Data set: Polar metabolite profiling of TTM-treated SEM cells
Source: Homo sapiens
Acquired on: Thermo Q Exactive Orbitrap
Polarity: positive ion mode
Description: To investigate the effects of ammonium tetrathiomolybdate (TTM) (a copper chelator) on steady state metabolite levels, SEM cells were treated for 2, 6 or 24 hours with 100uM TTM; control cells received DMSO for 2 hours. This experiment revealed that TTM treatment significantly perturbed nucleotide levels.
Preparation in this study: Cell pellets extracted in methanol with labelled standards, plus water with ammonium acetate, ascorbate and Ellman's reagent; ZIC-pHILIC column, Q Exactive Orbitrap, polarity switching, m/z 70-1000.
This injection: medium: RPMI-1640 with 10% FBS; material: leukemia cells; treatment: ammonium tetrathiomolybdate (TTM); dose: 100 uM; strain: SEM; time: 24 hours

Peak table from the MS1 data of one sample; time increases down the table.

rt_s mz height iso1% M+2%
698 124.042 2.9e5 - -
698 82.014 2.6e5 - -
698 323.046 1.6e5 - -
698 536.167 8.1e4 - -
699 619.168 2.2e5 - -
699 613.161 1.7e5 - -
699 274.041 1.4e5 - -
699 345.045 1.1e5 - -
699 247.045 1.0e5 - -
699 398.094 9.4e4 - -
699 325.054 9.0e4 - -
699 387.055 9.0e4 - -
700 307.078 5.8e5 - -
700 318.046 4.8e5 - -
700 245.027 4.1e5 - -
700 240.072 3.9e5 - -
700 213.036 3.0e5 - -
700 203.151 2.9e5 - -
700 211.003 2.3e5 - -
700 223.045 2.2e5 - -
700 141.051 2.1e5 - -
700 465.035 1.8e5 - -
700 300.036 1.5e5 - -
700 160.181 1.5e5 - -
700 196.026 1.3e5 - -
700 190.035 1.2e5 - -
700 315.068 9.8e4 - -
700 252.030 8.9e4 - -
700 269.107 8.0e4 - -
700 212.112 7.9e4 - -
701 375.056 2.2e5 - -
701 251.116 2.0e5 - -
701 314.051 1.9e5 - -
701 462.125 1.1e5 - -
701 383.130 1.0e5 - -
701 269.100 1.0e5 - -
701 187.024 1.0e5 - -
701 205.087 9.8e4 - -
701 520.132 9.6e4 - -
701 185.056 9.5e4 - -
701 256.176 7.7e4 - -
705 253.104 1.6e5 - -
706 216.051 6.0e5 - -
706 343.067 1.6e5 - -
706 268.067 1.4e5 - -
706 181.061 1.3e5 - -
706 115.039 1.3e5 - -
706 273.109 9.4e4 - -
706 416.002 9.3e4 - -
706 164.092 7.7e4 - -
707 484.977 8.7e5 12 -
707 144.066 5.8e5 - -
707 126.055 5.6e5 - -
707 200.112 5.0e5 - -
707 547.974 1.3e5 - -
707 282.119 1.1e5 - -
707 424.146 1.0e5 - -
707 506.962 9.1e4 - -
707 482.407 7.9e4 - -
707 186.077 7.6e4 - -
708 207.109 6.4e5 - -
708 122.082 9.8e4 - -
708 245.077 9.7e4 - -
710 502.004 5.5e5 - -
710 329.049 1.2e5 - -
710 229.032 1.2e5 - -
711 394.099 4.5e5 - -
711 290.051 3.1e5 - -
711 375.104 2.7e5 - -
711 249.072 2.4e5 - -
711 391.088 1.5e5 - -
711 506.944 1.5e5 - -
711 321.093 1.3e5 - -
711 150.027 1.0e5 - -
711 147.029 9.3e4 - -
712 193.035 3.6e5 - -
712 257.092 3.6e5 - -
712 175.024 2.5e5 - -
712 261.072 1.8e5 - -
713 444.033 3.2e5 - -
713 230.991 2.0e5 - -
713 289.115 1.4e5 - -
713 231.062 8.6e4 - -
714 322.078 7.8e5 14 -
714 256.031 1.5e5 - -
714 709.793 1.3e5 - -
715 137.071 8.5e4 - -
717 265.075 1.2e5 - -
719 125.071 8.4e5 - -
719 215.081 5.7e5 - -
719 95.061 2.3e5 - -
719 365.120 1.2e5 - -
719 325.096 9.4e4 - -
719 295.086 8.6e4 - -
720 163.080 3.6e5 - -
720 142.939 9.5e4 - -
720 271.046 9.1e4 - -
720 393.145 8.6e4 - -
721 320.062 1.9e5 - -
721 356.083 1.9e5 - -
